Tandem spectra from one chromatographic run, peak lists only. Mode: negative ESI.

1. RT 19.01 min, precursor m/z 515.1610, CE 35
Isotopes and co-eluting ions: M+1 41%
strong (>30%): 341.1964
medium (5-30%): 380.9349
weak (<5%): 173.0958 232.2271 352.9620 469.0186

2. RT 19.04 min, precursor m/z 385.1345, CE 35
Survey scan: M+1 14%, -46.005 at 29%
strong (>30%): 339.1539

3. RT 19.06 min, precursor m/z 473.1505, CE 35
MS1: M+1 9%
strong (>30%): 387.1704 426.8696
medium (5-30%): 341.3669 375.2078 381.3413 384.9971 389.2861 455.1930
weak (<5%): 177.1138 339.1393 357.2974 358.2251 369.0546 441.3623

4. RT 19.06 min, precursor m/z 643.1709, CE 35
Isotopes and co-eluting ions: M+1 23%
strong (>30%): 513.2262 567.3878 585.2490
medium (5-30%): 381.2976 453.1276 627.2181
weak (<5%): 389.0005 411.3192 435.1688 471.5403 541.1485 603.1694 613.5664

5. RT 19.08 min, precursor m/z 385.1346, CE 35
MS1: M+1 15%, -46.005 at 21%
strong (>30%): 339.2381

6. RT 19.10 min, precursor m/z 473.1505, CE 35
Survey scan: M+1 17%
strong (>30%): 426.9676
medium (5-30%): 339.0714 341.2231 386.9235 388.9375 455.2545
weak (<5%): 297.0824 385.0801 398.8835

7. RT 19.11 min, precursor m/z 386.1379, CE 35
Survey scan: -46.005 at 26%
strong (>30%): 340.1264

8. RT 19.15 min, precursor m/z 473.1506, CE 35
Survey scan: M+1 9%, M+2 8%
strong (>30%): 339.0897 340.9899 386.9158 426.9372
medium (5-30%): 217.2045 281.0271 283.2683 298.2281 340.0558 361.1007 383.2838 389.0457 428.9783 455.1276

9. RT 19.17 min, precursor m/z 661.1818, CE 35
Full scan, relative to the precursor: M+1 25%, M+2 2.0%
strong (>30%): 471.3730 472.3480 586.3599 630.2902
medium (5-30%): 411.1387 436.1078 513.2419 514.3582 568.3915 585.2776 602.5490 629.3600 643.2924 644.2747

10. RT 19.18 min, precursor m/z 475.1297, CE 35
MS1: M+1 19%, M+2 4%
strong (>30%): 255.1467 457.8566
medium (5-30%): 307.6924 341.1465 346.9678 371.9702 378.1421 386.1967 417.1570 429.2808 430.0973 432.1422

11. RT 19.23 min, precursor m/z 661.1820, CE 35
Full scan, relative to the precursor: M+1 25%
strong (>30%): 471.2692 472.2294 629.3516 630.3469
medium (5-30%): 454.3156 496.1400 513.1722 514.2835 568.4064 585.2397 586.3329 601.6510 643.1757 644.3985

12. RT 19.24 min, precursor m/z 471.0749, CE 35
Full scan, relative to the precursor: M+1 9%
strong (>30%): 387.1323 425.0791
medium (5-30%): 341.2320

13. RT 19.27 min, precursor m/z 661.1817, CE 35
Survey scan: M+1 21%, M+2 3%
strong (>30%): 471.2680 472.2916 586.3247 629.2463 630.2152 644.3210
medium (5-30%): 394.2594 495.3438 514.1287 568.3818 585.2880 602.3226 620.3098 643.3322

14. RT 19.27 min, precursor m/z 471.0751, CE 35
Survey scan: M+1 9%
strong (>30%): 387.0220 424.9907
medium (5-30%): 341.0831

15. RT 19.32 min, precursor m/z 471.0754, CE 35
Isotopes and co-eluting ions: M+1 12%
strong (>30%): 387.1274 424.9781
medium (5-30%): 341.1785
weak (<5%): 339.0913

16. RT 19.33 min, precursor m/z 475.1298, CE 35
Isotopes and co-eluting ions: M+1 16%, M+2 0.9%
strong (>30%): 205.2053 330.0809 341.4228 342.3689 371.1289 429.9110 432.1589 457.9702 462.7141
medium (5-30%): 133.0464 336.3178 370.1622 392.3390 440.2847

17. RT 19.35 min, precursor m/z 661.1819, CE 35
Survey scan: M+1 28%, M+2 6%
strong (>30%): 471.2590 585.2665 629.3314
medium (5-30%): 435.1843 453.2277 495.3018 513.3504 567.2896 601.3140 619.3286 643.2880
weak (<5%): 411.2115 429.2727 611.3115

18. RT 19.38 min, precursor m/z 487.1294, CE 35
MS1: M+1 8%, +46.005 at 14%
strong (>30%): 144.8814 442.7745 469.1423
medium (5-30%): 323.2451 382.8424 441.1372 467.3475
weak (<5%): 263.1683 332.0583 396.8365 432.9414

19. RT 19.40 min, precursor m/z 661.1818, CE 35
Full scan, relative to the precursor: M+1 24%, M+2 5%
strong (>30%): 471.2367 585.2172 629.3303 643.3380
medium (5-30%): 411.2684 453.2296 513.3066 567.1462 601.3846 619.2531
weak (<5%): 381.2692 435.2398 495.2900 569.3173

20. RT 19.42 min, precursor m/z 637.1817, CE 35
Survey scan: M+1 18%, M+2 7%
strong (>30%): 295.2668 503.2925 592.9122
medium (5-30%): 539.3448 547.0131 591.0274 593.5771 601.0799 617.5344

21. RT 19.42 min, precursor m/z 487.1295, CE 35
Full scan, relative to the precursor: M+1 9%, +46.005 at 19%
strong (>30%): 144.8896 386.2732 399.3436 403.1323 469.0359
medium (5-30%): 243.1564 261.2309 305.3802 306.9963 317.0839 353.0070 393.0368 397.1305 441.1055

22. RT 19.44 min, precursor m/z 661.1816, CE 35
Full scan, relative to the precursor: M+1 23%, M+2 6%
strong (>30%): 471.2131 585.2767 629.3287
medium (5-30%): 453.1542 513.2716 567.2333 601.2257 619.3703 643.3500
weak (<5%): 411.1897 435.1425 495.3071 525.2214 611.1838

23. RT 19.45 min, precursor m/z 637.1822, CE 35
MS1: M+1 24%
strong (>30%): 295.1511 502.8579 591.1010 614.1572
medium (5-30%): 461.3653 499.6706 539.1503 571.2403 592.9218 619.0721

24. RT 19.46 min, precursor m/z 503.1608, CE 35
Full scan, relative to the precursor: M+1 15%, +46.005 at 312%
strong (>30%): 341.2349
medium (5-30%): 161.0706 179.0013 275.2456 323.2903 435.8906 457.2241
weak (<5%): 142.9493 221.0158 330.9409 369.1684 418.8440 458.2906

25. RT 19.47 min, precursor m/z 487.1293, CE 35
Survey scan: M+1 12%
strong (>30%): 145.0015
medium (5-30%): 162.9557 174.9609 243.1228 289.0800 341.2543 349.2289 413.0172 422.7539 440.8774 469.0766 469.9019
weak (<5%): 357.9370 403.1414

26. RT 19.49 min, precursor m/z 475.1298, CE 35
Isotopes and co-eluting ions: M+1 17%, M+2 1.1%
strong (>30%): 132.9790 190.9797 302.9352 341.1514 346.0447 383.3320 385.3331 428.9875 430.8217 447.9574 456.8563 458.1597
medium (5-30%): 295.1870 442.4286

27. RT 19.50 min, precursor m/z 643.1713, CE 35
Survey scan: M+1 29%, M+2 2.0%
strong (>30%): 625.2081
medium (5-30%): 303.1236 321.0514 479.1964 497.1897 539.3208

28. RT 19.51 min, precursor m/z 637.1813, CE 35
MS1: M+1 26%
strong (>30%): 471.2551 496.0021 539.4003 593.2750 619.3229
medium (5-30%): 499.3173 503.2277 573.9959

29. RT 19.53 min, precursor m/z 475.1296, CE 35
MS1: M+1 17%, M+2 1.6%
strong (>30%): 133.0926 385.0248 428.8151 457.3256
medium (5-30%): 162.8895 269.0338 308.1704 328.7518 355.3574 359.2465 370.3347 412.0229 431.4524 455.2404

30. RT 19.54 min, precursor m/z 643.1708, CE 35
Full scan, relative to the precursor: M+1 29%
strong (>30%): 539.2557 625.1694
medium (5-30%): 303.0437 321.1224 479.1360 497.1980
weak (<5%): 437.0943

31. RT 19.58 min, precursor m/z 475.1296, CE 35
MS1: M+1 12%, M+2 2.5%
strong (>30%): 132.9787 329.1540 339.9436 383.3785 385.1200 393.1502 429.0875 439.1285
medium (5-30%): 193.1186 347.2833 358.3619 430.0453 457.1239 458.1013

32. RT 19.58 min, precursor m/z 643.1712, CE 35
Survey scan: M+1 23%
strong (>30%): 625.1671
medium (5-30%): 302.9724 321.0937 479.1511 497.2775 539.2906
weak (<5%): 437.3248

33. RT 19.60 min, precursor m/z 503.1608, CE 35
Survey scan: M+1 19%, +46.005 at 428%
strong (>30%): 179.0623 341.1770
medium (5-30%): 160.9295 220.9875 233.1613 323.2808 367.0070 457.0543
weak (<5%): 402.1241 405.2675 413.0605 484.1700

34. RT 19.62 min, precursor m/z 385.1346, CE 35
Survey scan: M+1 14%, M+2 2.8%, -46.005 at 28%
strong (>30%): 339.1739

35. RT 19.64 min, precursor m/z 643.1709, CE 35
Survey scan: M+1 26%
strong (>30%): 626.2685
medium (5-30%): 302.9706 479.2086 480.3051 497.1995 498.3358 539.2660 540.2132 598.3151 625.1417
weak (<5%): 322.1219 494.2294 600.1297 601.3547

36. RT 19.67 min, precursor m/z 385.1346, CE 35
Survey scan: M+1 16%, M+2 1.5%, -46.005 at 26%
strong (>30%): 339.1873

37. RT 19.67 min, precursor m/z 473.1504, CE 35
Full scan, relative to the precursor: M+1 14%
strong (>30%): 427.0856
medium (5-30%): 288.9555 338.8801 387.3159 413.3457 440.9588 455.0326
weak (<5%): 262.8120 337.1028 343.1538 385.9874 425.3278 428.9202 453.1661

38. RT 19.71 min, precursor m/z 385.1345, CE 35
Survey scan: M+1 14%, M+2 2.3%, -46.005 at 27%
strong (>30%): 339.2383

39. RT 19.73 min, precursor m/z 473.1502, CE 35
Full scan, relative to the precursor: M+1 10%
strong (>30%): 426.9708
medium (5-30%): 338.9249 341.2677 343.3822 369.3431 387.0396 389.2630 413.0856 455.0883
weak (<5%): 133.1154 269.0877 305.7148 425.2231 440.9567

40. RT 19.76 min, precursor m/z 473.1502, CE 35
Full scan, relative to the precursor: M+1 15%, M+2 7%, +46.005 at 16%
strong (>30%): 426.9597
medium (5-30%): 265.2765 269.0124 341.2220 352.9343 387.0224 388.0760 453.9518
weak (<5%): 270.0999 280.8521 366.8003 401.0286 425.1442 455.3369

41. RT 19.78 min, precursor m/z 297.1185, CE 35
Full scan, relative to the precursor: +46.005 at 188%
strong (>30%): 135.0922 160.9888
medium (5-30%): 89.0058 100.9492 112.9837 118.9585 142.9871 158.9194 179.0075 193.0474 251.1682 252.9507
weak (<5%): 127.0746 212.9308

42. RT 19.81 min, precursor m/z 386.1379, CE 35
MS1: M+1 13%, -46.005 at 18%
strong (>30%): 340.2471
medium (5-30%): 339.2367

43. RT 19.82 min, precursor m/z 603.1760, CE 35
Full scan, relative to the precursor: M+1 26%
strong (>30%): 471.3285 543.3435
medium (5-30%): 411.2911 525.2762 571.3984
weak (<5%): 316.9451 321.3721 329.0834 339.1169 377.2220 378.8430 393.4347 439.2496 493.2368

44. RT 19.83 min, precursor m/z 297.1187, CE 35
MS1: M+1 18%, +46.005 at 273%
strong (>30%): 135.0473 161.0255
medium (5-30%): 88.9948 100.9280 113.0077 118.9679 130.9441 142.9995 178.9239 193.1368 251.1135
weak (<5%): 117.0455 149.0251 252.9008

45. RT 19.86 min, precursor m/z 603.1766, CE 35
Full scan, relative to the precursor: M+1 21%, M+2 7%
strong (>30%): 471.2390 525.2140 543.2670
medium (5-30%): 411.1594 511.2159 571.1739
weak (<5%): 317.2108 321.0538 339.2618 361.1710 377.2708 393.1920 439.2662 493.2922

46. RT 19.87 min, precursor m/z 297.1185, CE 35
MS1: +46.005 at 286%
strong (>30%): 134.9750 160.9482
medium (5-30%): 88.9256 100.9401 113.0110 119.0129 143.0613 178.7803 251.0688
weak (<5%): 86.9469 116.9464 130.9162 159.0261 253.0029

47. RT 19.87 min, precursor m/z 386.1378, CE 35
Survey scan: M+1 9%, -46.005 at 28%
strong (>30%): 340.1552
medium (5-30%): 339.3344

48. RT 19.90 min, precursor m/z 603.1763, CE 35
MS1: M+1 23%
strong (>30%): 471.2360 543.2905
medium (5-30%): 411.2554 525.2921 571.3192
weak (<5%): 263.1642 317.1884 321.2138 361.2074 376.9407 379.0013 393.2943 439.3374 493.1823

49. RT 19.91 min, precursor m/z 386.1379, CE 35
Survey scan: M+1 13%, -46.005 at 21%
strong (>30%): 340.2583
medium (5-30%): 339.1759

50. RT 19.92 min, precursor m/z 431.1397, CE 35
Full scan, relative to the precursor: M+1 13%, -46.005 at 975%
strong (>30%): 341.2008
medium (5-30%): 132.9900 233.1482 313.1740 333.1017 339.1600 343.0829 345.1738 347.0459 385.1357 411.0248 413.4798
weak (<5%): 206.0560 327.1182

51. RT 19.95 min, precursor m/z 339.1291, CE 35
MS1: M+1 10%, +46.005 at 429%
strong (>30%): 207.0409
medium (5-30%): 161.0514
weak (<5%): 100.9571 293.1780

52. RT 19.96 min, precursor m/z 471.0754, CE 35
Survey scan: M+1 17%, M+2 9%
strong (>30%): 387.0706 425.0159
medium (5-30%): 337.2835 341.2330
weak (<5%): 452.9463

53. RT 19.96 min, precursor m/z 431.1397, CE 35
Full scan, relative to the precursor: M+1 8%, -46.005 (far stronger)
strong (>30%): 341.2514
medium (5-30%): 269.1911 326.9532 333.1786 384.9096 386.9662
weak (<5%): 133.0184 270.9817 310.7870 341.9733 343.1114 398.9713 411.0811 413.1494

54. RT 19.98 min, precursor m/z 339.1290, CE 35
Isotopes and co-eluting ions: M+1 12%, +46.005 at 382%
strong (>30%): 207.1111
medium (5-30%): 161.0057
weak (<5%): 124.8566

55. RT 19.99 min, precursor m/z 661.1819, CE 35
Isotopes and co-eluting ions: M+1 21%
strong (>30%): 471.2590 629.2625
medium (5-30%): 411.2504 453.2361 513.2294 567.2618 585.3419 601.3323 619.3583 643.2808
weak (<5%): 435.1697 463.3221 535.3242 617.1480

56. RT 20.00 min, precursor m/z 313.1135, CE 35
strong (>30%): 267.1554

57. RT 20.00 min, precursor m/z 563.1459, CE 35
strong (>30%): 221.2509 268.8666 341.0747 475.4471
medium (5-30%): 347.1208 380.9563 387.1262 410.3400 417.9243 429.3340 431.0752 465.1342 472.8599 517.2105

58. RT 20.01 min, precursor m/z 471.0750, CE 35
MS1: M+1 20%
strong (>30%): 387.1005 424.9466
medium (5-30%): 341.2110
weak (<5%): 337.1790 453.1391

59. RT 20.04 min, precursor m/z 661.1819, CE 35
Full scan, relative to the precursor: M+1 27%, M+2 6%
strong (>30%): 471.2445 585.3585 629.3321
medium (5-30%): 411.2134 453.3654 495.2994 513.2648 567.1794 601.3727 619.4588 643.3354
weak (<5%): 429.1324 435.3363 525.4289

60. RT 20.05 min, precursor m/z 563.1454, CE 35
strong (>30%): 221.1000 341.2930 388.8730 517.1646 527.0517 545.1841
medium (5-30%): 295.3027 310.0977 391.2266 412.8943 446.6956 464.9769 511.2638 519.2907

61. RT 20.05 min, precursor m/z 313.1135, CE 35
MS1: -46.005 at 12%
strong (>30%): 267.0825

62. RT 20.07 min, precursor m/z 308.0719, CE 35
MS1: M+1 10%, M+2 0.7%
strong (>30%): 254.0781 272.1348 290.1504
medium (5-30%): 128.0457 143.0760 161.9855 179.1101 210.1991

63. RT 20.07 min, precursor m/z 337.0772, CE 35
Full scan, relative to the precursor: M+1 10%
strong (>30%): 277.1034
weak (<5%): 156.9816

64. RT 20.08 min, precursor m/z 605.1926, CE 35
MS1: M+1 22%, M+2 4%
strong (>30%): 573.2896
medium (5-30%): 265.1732 283.1456 317.0288 329.1598 397.1832 415.2762
weak (<5%): 215.0939 245.1178 511.3089 529.2493 544.3546 555.3309 587.2018

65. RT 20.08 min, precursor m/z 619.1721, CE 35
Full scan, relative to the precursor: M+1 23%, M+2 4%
strong (>30%): 429.2441 471.1741 543.2955 587.2337 601.2476
medium (5-30%): 411.2768 453.2352 525.3185
weak (<5%): 317.0977 569.3536 575.3932

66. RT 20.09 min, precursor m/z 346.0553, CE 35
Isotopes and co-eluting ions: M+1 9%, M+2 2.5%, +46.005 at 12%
strong (>30%): 210.9859 310.1225
medium (5-30%): 150.9669 192.9222 223.1381 266.1180 271.1283
weak (<5%): 217.0952 233.1571 235.0845 253.8946

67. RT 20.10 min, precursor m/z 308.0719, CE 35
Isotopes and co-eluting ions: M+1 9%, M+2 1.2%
strong (>30%): 254.1613 272.1722 290.1377
medium (5-30%): 128.0376 142.9555 162.0481 178.9865
weak (<5%): 197.0786 210.1173

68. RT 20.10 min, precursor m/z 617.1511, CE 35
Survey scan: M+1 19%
strong (>30%): 277.0243 297.1038 307.8235 380.9036 429.2183 471.1453 585.3506 586.4595 599.4322
medium (5-30%): 253.7854 360.9133 448.3195 450.9617 488.2687

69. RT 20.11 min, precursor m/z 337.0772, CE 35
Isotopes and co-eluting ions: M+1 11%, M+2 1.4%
strong (>30%): 277.0894

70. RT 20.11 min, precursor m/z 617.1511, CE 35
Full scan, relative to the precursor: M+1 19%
strong (>30%): 429.2409 471.2654 543.2468 587.2468 601.2594
medium (5-30%): 411.1896 453.2344 525.2449 569.2696
weak (<5%): 317.1583 321.2048 393.2604 507.3050 575.2856

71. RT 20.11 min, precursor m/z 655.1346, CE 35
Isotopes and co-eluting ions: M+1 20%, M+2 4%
strong (>30%): 308.2744 346.1166

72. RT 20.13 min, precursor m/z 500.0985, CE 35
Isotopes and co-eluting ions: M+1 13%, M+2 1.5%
strong (>30%): 191.0838 440.3845
medium (5-30%): 155.1559 169.9255 184.9048 235.1396 337.3127 390.2643 426.2895 428.0440 456.1316 464.2170 481.1581 481.9272

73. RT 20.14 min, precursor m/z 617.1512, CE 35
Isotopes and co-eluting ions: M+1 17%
strong (>30%): 297.1213 308.1846 471.3216 587.6764
medium (5-30%): 272.1500 302.8018 381.2747 429.3126 451.1794 485.2603 494.1411 508.0981 511.2492 599.3170

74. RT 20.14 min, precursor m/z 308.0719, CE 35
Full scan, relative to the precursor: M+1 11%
strong (>30%): 254.0820 272.1176 290.0237
medium (5-30%): 128.0740 143.0623 162.0378 179.0691
weak (<5%): 210.2005 215.1204

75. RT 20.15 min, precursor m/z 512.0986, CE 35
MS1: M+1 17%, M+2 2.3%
strong (>30%): 203.0608 308.1585
medium (5-30%): 233.0414 254.0333 290.1806 319.1067 319.9882 408.3012 425.1451 493.3873 494.2732
weak (<5%): 189.2114 272.2021 407.4172

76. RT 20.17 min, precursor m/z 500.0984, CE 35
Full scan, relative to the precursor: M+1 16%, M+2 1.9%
strong (>30%): 190.9624 193.0239 203.2101 308.1355 387.0511 439.1377 440.1632 482.8633
medium (5-30%): 277.2362 394.9046 426.0701

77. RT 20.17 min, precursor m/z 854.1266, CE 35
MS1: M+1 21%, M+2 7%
strong (>30%): 540.1545 732.1230
medium (5-30%): 606.0970
weak (<5%): 483.1347 514.1393

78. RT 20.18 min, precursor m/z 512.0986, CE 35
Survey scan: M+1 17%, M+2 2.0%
strong (>30%): 308.1550 407.2031
medium (5-30%): 202.9985 232.9819 319.0203 327.2436 408.2387 425.2308 493.3450
weak (<5%): 234.1404 272.2504 319.9234 363.2830 494.1905

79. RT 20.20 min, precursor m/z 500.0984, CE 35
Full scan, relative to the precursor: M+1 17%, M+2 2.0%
strong (>30%): 191.1438 367.2897 439.3610 482.1905
medium (5-30%): 203.0820 264.9824 307.9265 368.2434 384.4317 424.8817 481.2480
weak (<5%): 378.3115

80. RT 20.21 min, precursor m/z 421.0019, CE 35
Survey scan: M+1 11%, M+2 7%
strong (>30%): 190.9833

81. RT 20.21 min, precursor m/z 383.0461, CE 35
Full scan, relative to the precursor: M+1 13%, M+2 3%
strong (>30%): 191.0171 323.2458 341.1619
medium (5-30%): 202.1002 205.8567 225.0094 295.2208 297.1354 314.1700 320.9209 364.2505
weak (<5%): 251.0163 306.7789 307.9903

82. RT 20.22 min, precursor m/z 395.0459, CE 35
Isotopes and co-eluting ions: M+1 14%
strong (>30%): 112.9581 191.0790 316.0955 349.0857 377.1201
medium (5-30%): 262.8175 275.1028 352.7624 360.0739 376.1585

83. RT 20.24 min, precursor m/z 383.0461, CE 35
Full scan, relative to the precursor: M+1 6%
strong (>30%): 323.1580 337.1698 341.2781
medium (5-30%): 148.9904 167.0912 178.9346 276.8094 293.3018 321.3418 339.0339 365.3015
weak (<5%): 110.9700

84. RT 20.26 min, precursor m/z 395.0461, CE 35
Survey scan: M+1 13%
strong (>30%): 331.0212 349.1777 358.2928 377.1288
medium (5-30%): 227.1681 254.8146 259.9375 261.1737 297.0215 306.9489 323.0102 333.2043 337.1819 359.0923

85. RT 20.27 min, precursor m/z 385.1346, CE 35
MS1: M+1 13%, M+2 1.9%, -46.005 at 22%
strong (>30%): 339.1617

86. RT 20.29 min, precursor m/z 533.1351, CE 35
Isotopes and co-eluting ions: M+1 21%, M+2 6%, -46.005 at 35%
strong (>30%): 191.1877 387.2316 429.0926 434.7040 439.3372 445.1188 486.8812 515.8033
medium (5-30%): 313.1457 379.9826 381.8527

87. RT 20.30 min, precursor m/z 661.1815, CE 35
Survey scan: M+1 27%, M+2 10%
strong (>30%): 471.3140 585.2952 629.3101
medium (5-30%): 453.2376 513.1437 567.3310 601.3521 619.3113 643.3120
weak (<5%): 403.1896 429.2587 435.2753 495.1677 611.0773

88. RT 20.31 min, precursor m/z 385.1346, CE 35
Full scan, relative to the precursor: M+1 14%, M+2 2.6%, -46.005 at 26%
strong (>30%): 339.1732

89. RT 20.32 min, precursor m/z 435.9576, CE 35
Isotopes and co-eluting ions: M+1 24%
strong (>30%): 258.0450 301.9027 331.9953 391.9912 417.8714
medium (5-30%): 199.9789 213.9496 285.7807 287.9590 304.0307 329.7963 345.8759 399.9449
weak (<5%): 191.1034

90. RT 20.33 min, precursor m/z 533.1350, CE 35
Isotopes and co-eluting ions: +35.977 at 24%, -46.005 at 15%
strong (>30%): 191.1486
medium (5-30%): 231.2517 295.2244 329.1385 343.0092 429.2682 442.7763 446.4357 459.2863 487.1115 489.0975 515.4019 516.1269

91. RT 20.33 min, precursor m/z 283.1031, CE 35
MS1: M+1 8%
strong (>30%): 237.0565

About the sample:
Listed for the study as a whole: Petroselinum crispum, blank sample
Instrument: LTQ-FT (Thermo Fisher Scientific)
Sample: cultivar: Paramount; treatment: cultivation shelf grown, 34S labeled; organism: Petroselinum crispum; tissue: shoot
Study: LC-MS analysis of parsley
Accession: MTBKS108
